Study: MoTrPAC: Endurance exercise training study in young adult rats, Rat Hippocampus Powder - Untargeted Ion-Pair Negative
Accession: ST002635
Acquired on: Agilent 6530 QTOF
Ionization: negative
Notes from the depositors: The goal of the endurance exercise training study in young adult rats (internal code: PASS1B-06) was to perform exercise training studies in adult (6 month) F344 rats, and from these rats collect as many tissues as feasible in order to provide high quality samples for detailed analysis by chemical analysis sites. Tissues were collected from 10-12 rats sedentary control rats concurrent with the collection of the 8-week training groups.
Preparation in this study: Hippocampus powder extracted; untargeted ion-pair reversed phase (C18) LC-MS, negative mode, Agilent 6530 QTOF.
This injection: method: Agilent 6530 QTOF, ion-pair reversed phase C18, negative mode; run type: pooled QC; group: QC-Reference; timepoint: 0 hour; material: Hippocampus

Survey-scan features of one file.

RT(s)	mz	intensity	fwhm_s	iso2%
998	765.949	1.3e3	34	-
998	465.218	1.1e3	6	-
998	347.011	1.1e3	22	-
999	568.397	1.8e3	8	-
999	647.905	1.3e3	10	-
999	686.922	1.3e3	33	-
999	223.020	1.3e3	19	-
999	566.101	1.2e3	42	-
999	995.971	1.1e3	34	-
999	743.812	1.0e3	29	-
1000	401.898	4.1e3	33	-
1000	513.992	3.2e3	36	-
1000	1038.019	2.1e3	40	-
1000	601.944	1.7e3	42	-
1000	834.573	1.5e3	11	-
1000	572.371	1.0e3	10	-
1001	765.558	4.0e3	38	-
1001	554.007	3.7e3	46	-
1001	316.921	3.0e3	40	-
1001	231.943	2.8e3	43	-
1001	556.981	2.7e3	40	-
1001	410.162	1.7e3	42	-
1001	519.942	1.4e3	43	-
1001	565.905	1.2e3	24	-
1001	768.924	1.0e3	37	-
1002	598.969	2.8e3	44	-
1002	638.985	2.2e3	39	-
1002	422.213	1.2e3	22	-
1003	545.280	1.4e3	36	-
1003	398.924	1.2e3	36	-
1003	844.592	1.1e3	17	-
1003	774.504	1.1e3	7	-
1003	1082.719	1.1e3	38	-
1004	431.989	1.6e3	17	-
1004	599.402	1.3e3	24	-
1005	415.322	2.0e3	8	-
1005	593.020	1.9e3	31	-
1005	604.919	1.0e3	35	-
1006	891.268	4.5e3	8	-
1006	333.280	3.3e3	13	-
1006	1061.224	3.2e3	6	-
1006	1146.202	2.9e3	8	-
1006	312.173	1.8e3	33	-
1006	307.998	1.7e3	42	-
1006	718.013	1.6e3	20	-
1006	395.950	1.5e3	33	-
1006	644.934	1.3e3	36	-
1006	590.393	1.3e3	12	-
1006	575.467	1.2e3	29	-
1006	708.494	1.2e3	25	-
1006	100.933	1.2e3	6	-
1007	976.245	4.4e3	7	-
1007	112.986	3.0e3	25	-
1007	722.315	2.9e3	10	-
1007	847.573	1.9e3	10	-
1007	352.246	1.5e3	18	-
1007	715.365	1.2e3	7	-
1007	655.345	1.1e3	5	-
1008	1104.466	1.2e3	31	-
1009	450.244	3.4e3	8	-
1009	641.959	1.7e3	32	-
1009	491.324	1.5e3	41	-
1009	763.590	1.5e3	33	-
1009	781.568	1.1e3	13	-
1009	561.357	1.0e3	18	-
1010	447.271	3.3e3	7	-
1010	821.565	1.8e3	23	-
1010	741.648	1.3e3	26	-
1010	904.527	1.3e3	20	-
1010	298.156	1.0e3	15	-
1011	662.352	2.9e3	7	-
1011	651.594	2.3e3	20	-
1011	659.378	1.9e3	9	-
1011	832.308	1.4e3	9	-
1011	347.012	1.1e3	12	-
1012	511.017	3.0e3	30	-
1012	677.998	2.4e3	40	-
1012	747.331	2.0e3	7	-
1012	626.548	1.8e3	16	-
1012	704.580	1.4e3	6	-
1012	63.993	1.3e3	12	-
1012	703.596	1.1e3	25	-
1012	844.553	1.1e3	5	-
1013	484.277	2.4e3	8	-
1013	680.972	2.2e3	38	-
1013	495.300	1.6e3	13	-
1013	1031.516	1.4e3	18	-
1013	706.548	1.2e3	32	-
1014	788.614	4.4e3	20	-
1014	390.313	2.6e3	10	-
1014	865.590	2.2e3	18	-
1014	819.488	1.6e3	17	-
1014	595.495	1.3e3	11	-
1014	762.976	1.3e3	43	-
1014	1054.228	1.2e3	6	-
1014	562.930	1.1e3	45	-
1015	746.616	1.9e3	16	-
1015	652.597	1.8e3	14	-
1015	847.570	1.7e3	11	-
1015	1116.492	1.5e3	13	-
